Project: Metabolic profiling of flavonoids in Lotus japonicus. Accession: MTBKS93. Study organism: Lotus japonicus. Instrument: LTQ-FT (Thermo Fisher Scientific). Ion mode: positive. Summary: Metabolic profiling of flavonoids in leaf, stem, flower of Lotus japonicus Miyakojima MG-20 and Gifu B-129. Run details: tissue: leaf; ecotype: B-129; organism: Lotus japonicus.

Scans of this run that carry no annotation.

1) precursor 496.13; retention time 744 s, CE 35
157.99(3) 176.07(2) 193.08(23) 194.19(2) 233.03(1) 304.14(1) 322.06(100) 323.08(9) 349.23(1) 367.10(67) 368.09(10) 406.97(2)

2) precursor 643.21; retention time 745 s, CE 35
193.12(7) 233.16(1) 304.24(1) 322.10(100) 360.11(2)

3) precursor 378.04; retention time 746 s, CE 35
307.98(5) 309.14(21) 309.93(100) 310.92(15)

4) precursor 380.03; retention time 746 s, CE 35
219.08(4) 309.96(15) 310.95(45) 311.94(100) 313.05(11)

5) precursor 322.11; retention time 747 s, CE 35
158.12(6) 175.04(3) 176.05(14) 177.07(1) 193.06(100) 194.04(7) 233.09(5) 304.17(7) 305.17(2)

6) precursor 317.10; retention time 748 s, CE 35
170.06(100) 245.11(1) 271.11(1) 299.08(1)

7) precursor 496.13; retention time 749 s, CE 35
158.19(2) 176.07(3) 193.03(26) 194.05(1) 322.07(100) 323.05(12) 348.07(2) 349.03(2) 367.10(95) 368.09(11) 407.11(3) 478.13(2)

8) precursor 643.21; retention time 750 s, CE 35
193.10(8) 233.13(1) 304.16(1) 322.11(100) 360.03(1)

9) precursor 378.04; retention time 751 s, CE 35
307.99(5) 308.98(14) 309.97(100) 310.93(13)

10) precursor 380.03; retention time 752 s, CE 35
219.15(2) 309.93(17) 310.96(38) 311.91(100) 313.00(13)

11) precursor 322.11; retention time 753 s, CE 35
158.05(6) 175.17(3) 176.10(13) 193.06(100) 194.05(7) 233.11(5) 304.09(5)

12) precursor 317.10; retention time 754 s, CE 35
170.02(100) 245.05(1)

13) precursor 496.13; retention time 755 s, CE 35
158.15(3) 176.07(3) 193.09(23) 194.08(2) 271.03(2) 304.12(1) 322.04(100) 323.17(9) 347.84(4) 349.05(3) 367.07(84) 368.12(9) 407.13(2)

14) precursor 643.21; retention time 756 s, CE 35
193.04(8) 233.21(2) 304.37(1) 322.08(100) 496.14(2)

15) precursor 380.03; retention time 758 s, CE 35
219.24(3) 309.98(18) 310.95(40) 311.91(100) 312.96(12)

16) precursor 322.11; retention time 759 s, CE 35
158.00(6) 175.30(3) 176.15(12) 193.08(100) 194.05(9) 233.08(5) 304.11(6)

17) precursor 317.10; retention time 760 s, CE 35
170.07(100) 245.10(1)

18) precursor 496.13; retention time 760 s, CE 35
157.99(3) 176.16(2) 193.07(23) 194.18(1) 233.09(1) 304.23(1) 322.07(100) 323.15(9) 348.01(2) 349.01(3) 367.06(84) 368.07(11) 407.00(2) 477.91(2)

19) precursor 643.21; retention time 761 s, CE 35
193.06(8) 233.18(1) 304.16(1) 322.12(100) 360.00(1)

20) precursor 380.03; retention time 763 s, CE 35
219.10(1) 249.18(2) 290.13(1) 309.95(20) 310.95(42) 311.91(100) 312.93(13)

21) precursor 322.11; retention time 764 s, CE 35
158.04(5) 175.08(2) 176.03(12) 177.03(1) 193.05(100) 193.97(8) 233.06(4) 234.11(1) 304.21(6) 305.12(1)

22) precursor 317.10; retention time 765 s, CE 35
170.01(100) 245.01(1)

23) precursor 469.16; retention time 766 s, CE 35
219.19(2) 235.28(2) 251.22(2) 306.81(1) 322.07(100) 323.15(2) 334.35(1) 341.15(1) 354.10(1) 371.04(3) 377.12(3) 413.24(1) 423.04(2) 424.28(1) 450.93(9) 452.13(6) 453.17(2) 460.57(1)

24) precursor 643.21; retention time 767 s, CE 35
193.09(8) 233.11(1) 322.12(100)

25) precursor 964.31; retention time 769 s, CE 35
322.01(100) 642.03(13) 642.84(92)

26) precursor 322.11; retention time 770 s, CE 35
158.04(7) 175.26(3) 176.11(11) 193.04(100) 194.06(7) 233.06(5) 304.19(6)

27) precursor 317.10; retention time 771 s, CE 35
170.08(100)

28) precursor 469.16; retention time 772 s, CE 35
219.13(7) 221.22(7) 251.03(5) 321.21(3) 322.11(100) 323.08(3) 332.92(2) 354.29(4) 364.13(3) 365.19(2) 371.05(4) 372.29(4) 376.84(3) 383.19(2) 387.98(2) 396.96(4) 406.34(2) 450.33(4) 451.04(13) 451.99(12) 453.16(3) 460.42(3)

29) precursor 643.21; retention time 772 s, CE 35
193.04(7) 233.11(1) 304.21(1) 322.11(100)

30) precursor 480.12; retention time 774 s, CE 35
261.07(4) 315.03(2) 332.99(100) 333.97(2)

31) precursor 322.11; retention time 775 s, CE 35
158.06(5) 175.17(2) 176.02(13) 177.14(1) 193.07(100) 194.20(7) 233.16(4) 304.04(6)

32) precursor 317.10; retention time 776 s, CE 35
170.06(100) 245.11(1)

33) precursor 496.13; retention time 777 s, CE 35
158.00(3) 176.11(2) 193.06(21) 194.10(2) 322.09(100) 323.23(13) 348.03(5) 349.09(5) 367.12(79) 368.08(9) 391.10(2) 407.05(3) 478.01(1)

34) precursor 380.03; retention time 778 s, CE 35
249.05(14) 289.98(2) 309.97(24) 310.95(40) 311.93(100) 312.99(14) 361.09(1)

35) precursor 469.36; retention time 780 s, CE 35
175.20(14) 219.10(6) 221.19(59) 235.28(18) 318.86(7) 321.02(26) 322.07(39) 323.12(9) 334.13(6) 336.13(5) 354.07(6) 363.17(10) 371.13(6) 377.09(7) 396.01(26) 409.37(6) 422.81(5) 424.05(6) 426.95(8) 449.98(100) 451.07(25) 451.88(19)

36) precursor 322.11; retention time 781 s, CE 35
158.04(6) 175.12(3) 176.00(11) 193.04(100) 194.04(6) 233.07(5) 304.17(6) 305.05(1)

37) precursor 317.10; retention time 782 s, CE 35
170.01(100) 185.19(2) 271.23(1) 299.15(1) 300.01(1)

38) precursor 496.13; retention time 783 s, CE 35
158.09(3) 176.11(3) 193.06(24) 194.19(2) 304.24(1) 322.12(100) 323.25(13) 349.07(3) 367.11(91) 368.10(11) 406.91(2) 478.26(2)

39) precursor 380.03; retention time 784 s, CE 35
132.07(1) 173.08(2) 249.07(41) 290.17(2) 309.92(27) 310.95(38) 311.97(100) 313.03(10) 361.04(2)

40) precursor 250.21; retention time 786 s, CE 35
101.09(6) 114.93(32) 116.01(4) 117.12(13) 133.05(3) 159.01(2) 173.00(100) 174.03(13) 175.06(8) 191.10(2) 231.07(6) 232.18(1)

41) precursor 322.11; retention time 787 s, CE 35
132.11(2) 158.01(6) 175.17(3) 176.08(10) 177.17(1) 190.02(4) 193.06(100) 194.11(6) 233.07(5) 258.94(5) 274.83(6) 302.93(1) 304.12(6) 305.11(1)

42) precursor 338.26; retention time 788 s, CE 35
132.06(100) 133.12(6) 151.20(2) 207.09(72) 208.13(7) 227.06(2) 249.08(1) 264.05(1) 274.74(3) 276.94(2) 297.12(1) 320.22(1)

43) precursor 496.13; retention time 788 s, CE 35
158.01(2) 176.18(3) 193.04(22) 194.05(2) 304.14(2) 322.11(100) 323.09(12) 349.08(2) 367.09(83) 368.06(11) 407.18(3) 478.20(1)

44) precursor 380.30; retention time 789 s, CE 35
132.19(3) 173.12(4) 249.04(100) 250.04(5) 309.97(11) 310.97(34) 311.97(81) 313.09(10) 360.98(1)

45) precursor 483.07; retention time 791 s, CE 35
272.95(2) 274.08(1) 333.22(1) 334.31(7) 334.96(100) 335.99(4) 440.92(2) 441.96(8) 443.07(1) 459.42(1) 466.15(2)

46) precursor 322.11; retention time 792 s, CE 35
132.24(3) 158.10(6) 175.14(4) 176.07(13) 190.02(7) 191.05(1) 193.07(100) 194.08(8) 231.04(2) 233.06(5) 258.93(15) 259.92(3) 274.83(12) 275.86(2) 303.08(2) 304.16(6) 305.18(2)

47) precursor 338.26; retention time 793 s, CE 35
132.09(100) 133.06(6) 151.14(2) 207.09(71) 208.14(7) 249.05(2) 263.02(2) 264.03(2) 265.12(1) 275.06(2) 277.04(1) 297.10(1) 318.96(2) 320.05(2) 321.07(2) 328.06(1)

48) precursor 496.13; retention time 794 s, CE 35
157.97(3) 176.10(2) 193.09(22) 194.18(1) 250.19(1) 304.23(1) 322.12(100) 323.22(11) 349.01(2) 367.08(84) 368.05(11) 407.09(3) 478.08(1)

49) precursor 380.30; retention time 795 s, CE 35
132.17(1) 173.10(4) 249.06(69) 250.11(2) 290.15(4) 309.96(11) 310.96(39) 311.96(100) 312.98(12) 361.03(2) 370.83(2)

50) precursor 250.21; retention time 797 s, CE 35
100.99(5) 114.97(31) 116.06(3) 117.08(13) 134.99(1) 173.00(100) 174.07(10) 174.96(8) 191.16(1) 230.99(8)

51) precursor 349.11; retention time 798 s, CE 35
136.13(7) 185.10(10) 187.17(6) 219.18(5) 231.99(6) 257.88(6) 259.90(49) 273.25(7) 274.18(7) 275.03(5) 285.65(9) 286.97(32) 287.68(67) 303.19(41) 303.95(23) 305.19(8) 305.86(100) 306.97(5) 317.10(63) 318.05(6) 329.93(6) 331.16(19)

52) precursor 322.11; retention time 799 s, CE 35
158.09(5) 175.06(4) 176.02(10) 193.09(100) 194.06(7) 213.12(3) 231.02(4) 233.07(5) 248.99(1) 258.95(32) 259.99(2) 261.15(1) 274.81(32) 275.90(3) 277.01(2) 302.90(8) 304.11(8) 305.03(3)

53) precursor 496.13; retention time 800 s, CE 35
158.00(2) 175.97(2) 193.09(21) 194.03(1) 303.68(1) 322.10(100) 323.20(9) 346.98(2) 349.06(4) 367.03(74) 368.10(9) 407.11(3) 478.16(2)

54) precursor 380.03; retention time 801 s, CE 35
249.15(8) 290.17(4) 305.26(1) 310.01(13) 311.01(41) 311.97(100) 313.08(11) 360.13(3) 361.18(3) 370.65(1)

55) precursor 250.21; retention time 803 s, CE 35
101.07(5) 114.97(30) 116.41(4) 117.20(9) 118.13(1) 133.10(1) 134.94(1) 173.00(100) 173.96(11) 174.97(8) 191.18(1) 230.97(5) 232.06(1)

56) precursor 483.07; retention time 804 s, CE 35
272.95(2) 273.99(5) 321.02(1) 334.99(100) 335.98(6) 408.85(1) 439.96(2) 441.13(4) 441.99(8) 443.00(2) 466.14(5)

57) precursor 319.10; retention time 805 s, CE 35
137.92(3) 156.03(5) 157.01(100) 158.03(4) 170.99(12) 185.08(31) 186.16(2) 197.08(2) 237.16(1) 244.05(2) 245.18(1) 256.97(22) 258.07(3) 273.14(2) 279.22(2) 299.96(2) 300.98(9) 302.01(3)

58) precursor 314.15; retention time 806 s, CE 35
130.16(27) 134.92(62) 152.10(35) 180.12(58) 240.62(7) 249.58(29) 250.45(6) 257.24(2) 267.42(3) 269.38(4) 271.13(3) 271.96(5) 272.93(3) 273.82(6) 276.93(4) 282.60(15) 283.45(3) 286.10(3) 295.26(5) 296.77(100) 305.58(36) 306.72(3)

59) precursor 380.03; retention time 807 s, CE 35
249.15(2) 309.92(20) 310.98(44) 311.97(100) 313.02(12) 343.23(2) 360.17(7) 361.05(6) 362.07(2)

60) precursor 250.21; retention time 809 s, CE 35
100.94(6) 114.97(35) 116.10(2) 117.14(11) 132.93(1) 173.00(100) 173.95(11) 174.92(8) 175.94(1) 191.17(2) 230.91(6)
